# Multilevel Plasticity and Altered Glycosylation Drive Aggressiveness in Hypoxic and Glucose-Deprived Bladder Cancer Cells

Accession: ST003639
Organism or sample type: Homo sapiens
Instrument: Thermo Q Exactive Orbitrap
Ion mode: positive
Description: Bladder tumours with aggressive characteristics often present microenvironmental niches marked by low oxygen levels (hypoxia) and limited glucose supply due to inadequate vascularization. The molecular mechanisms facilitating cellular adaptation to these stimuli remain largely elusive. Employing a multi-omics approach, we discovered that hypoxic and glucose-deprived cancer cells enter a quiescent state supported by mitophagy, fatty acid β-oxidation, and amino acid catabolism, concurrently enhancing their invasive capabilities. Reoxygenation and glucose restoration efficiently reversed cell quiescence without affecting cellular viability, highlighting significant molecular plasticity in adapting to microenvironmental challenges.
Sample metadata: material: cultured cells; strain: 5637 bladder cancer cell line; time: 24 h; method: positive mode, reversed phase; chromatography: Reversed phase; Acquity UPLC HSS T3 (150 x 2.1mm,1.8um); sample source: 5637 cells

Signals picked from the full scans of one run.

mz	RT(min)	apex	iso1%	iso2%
131.086	16.81	8.7e4	-	-
110.060	16.81	7.8e4	-	-
170.118	16.81	7.5e4	-	-
88.024	16.83	9.4e4	-	-
512.475	16.85	1.1e5	-	-
172.112	16.85	6.4e4	-	-
141.954	16.87	9.3e4	-	-
130.975	16.89	2.0e5	-	-
128.959	16.89	9.9e4	-	-
160.972	16.89	9.7e4	-	-
181.159	16.89	8.0e4	-	-
175.112	16.89	6.6e4	-	-
148.987	16.89	6.6e4	-	-
143.049	16.89	5.9e4	-	-
113.967	16.91	3.4e5	-	-
139.020	16.91	8.6e4	-	-
184.986	16.91	7.3e4	-	-
219.113	16.91	7.0e4	-	-
109.011	16.91	6.5e4	-	-
193.930	16.94	9.7e4	-	-
104.043	16.94	7.9e4	-	-
136.084	16.94	6.9e4	-	-
150.951	16.94	6.6e4	-	-
146.997	16.96	9.5e4	-	-
164.115	16.96	9.1e4	-	-
132.903	16.96	6.0e4	-	-
113.997	16.98	1.7e5	-	-
98.517	16.98	8.5e4	-	-
142.035	16.98	6.7e4	-	-
130.043	16.98	6.4e4	-	-
172.993	17.00	7.1e4	-	-
139.094	17.00	6.5e4	-	-
115.539	17.02	9.0e4	-	-
292.060	17.02	9.0e4	-	-
108.045	17.02	7.4e4	-	-
102.022	17.02	6.9e4	-	-
183.138	17.02	6.7e4	-	-
99.014	17.04	3.4e5	-	-
136.065	17.04	2.1e5	-	-
141.964	17.04	1.8e5	-	-
130.977	17.04	1.7e5	-	-
114.099	17.04	7.0e4	-	-
140.115	17.06	7.2e4	-	-
141.952	17.08	1.3e5	-	-
139.020	17.08	1.0e5	-	-
297.926	17.08	8.7e4	-	-
119.961	17.08	7.1e4	-	-
171.102	17.11	8.8e4	-	-
99.034	17.11	7.8e4	-	-
83.061	17.11	6.5e4	-	-
141.969	17.13	1.4e5	-	-
229.893	17.13	9.1e4	-	-
163.027	17.15	9.6e4	-	-
114.085	17.15	7.9e4	-	-
150.091	17.15	6.9e4	-	-
143.030	17.15	6.1e4	-	-
111.039	17.15	5.7e4	-	-
179.118	17.17	7.8e4	-	-
125.978	17.17	7.5e4	-	-
84.077	17.17	6.8e4	-	-
148.967	17.17	6.4e4	-	-
139.988	17.19	7.9e4	-	-
199.013	17.19	7.2e4	-	-
83.039	17.21	8.5e4	-	-
113.997	17.23	1.7e5	-	-
120.031	17.23	1.4e5	-	-
160.972	17.23	1.2e5	-	-
161.012	17.23	7.5e4	-	-
141.954	17.25	8.0e4	-	-
265.966	17.25	6.9e4	-	-
246.862	17.28	1.0e5	-	-
528.499	17.28	7.4e4	-	-
155.143	17.28	7.2e4	-	-
101.950	17.28	6.2e4	-	-
129.000	17.28	5.6e4	-	-
132.903	17.32	6.9e4	-	-
100.932	17.32	6.6e4	-	-
258.897	17.34	7.8e4	-	-
281.165	17.34	6.4e4	-	-
84.012	17.34	6.1e4	-	-
136.065	17.36	1.9e5	-	-
119.050	17.38	6.1e4	-	-
141.966	17.40	1.8e5	-	-
100.084	17.40	8.0e4	-	-
162.974	17.40	6.4e4	-	-
162.055	17.40	6.0e4	-	-
119.040	17.43	6.1e4	-	-
195.949	17.45	6.6e4	-	-
143.030	17.45	6.2e4	-	-
218.024	17.45	5.8e4	-	-
120.031	17.47	1.3e5	-	-
102.020	17.47	6.8e4	-	-
234.947	17.47	6.1e4	-	-
128.960	17.49	7.5e4	-	-
115.968	17.49	5.9e4	-	-
172.170	17.51	7.2e4	-	-
219.031	17.51	6.8e4	-	-
182.972	17.51	5.8e4	-	-
139.020	17.53	8.7e4	-	-
202.012	17.53	5.6e4	-	-
99.014	17.55	3.3e5	-	-
176.032	17.55	8.3e4	-	-
102.536	17.55	7.8e4	-	-
195.138	17.55	6.9e4	-	-
123.055	17.55	6.4e4	-	-
219.113	17.55	6.2e4	-	-
102.948	17.55	6.1e4	-	-
141.954	17.57	1.1e5	-	-
149.060	17.57	8.6e4	-	-
161.012	17.57	7.8e4	-	-
163.051	17.57	7.7e4	-	-
241.068	17.57	7.2e4	-	-
114.099	17.57	7.1e4	-	-
130.043	17.57	6.4e4	-	-
141.969	17.60	1.5e5	-	-
209.154	17.60	6.4e4	-	-
172.112	17.60	6.3e4	-	-
136.084	17.62	8.6e4	-	-
120.019	17.62	7.4e4	-	-
84.086	17.62	5.9e4	-	-
130.977	17.64	1.5e5	-	-
173.013	17.64	8.2e4	-	-
132.903	17.64	7.4e4	-	-
122.028	17.66	5.3e4	-	-
90.009	17.72	2.0e5	-	-
160.972	17.72	7.5e4	-	-
162.055	17.74	7.5e4	-	-
150.091	17.74	6.4e4	-	-
99.014	17.77	3.7e5	-	-
84.012	17.77	7.8e4	-	-
83.518	17.77	6.5e4	-	-
84.077	17.79	6.8e4	-	-
116.972	17.79	6.2e4	-	-
184.986	17.81	6.8e4	-	-
143.030	17.81	6.1e4	-	-
131.011	17.85	6.5e4	-	-
90.009	17.87	2.5e5	-	-
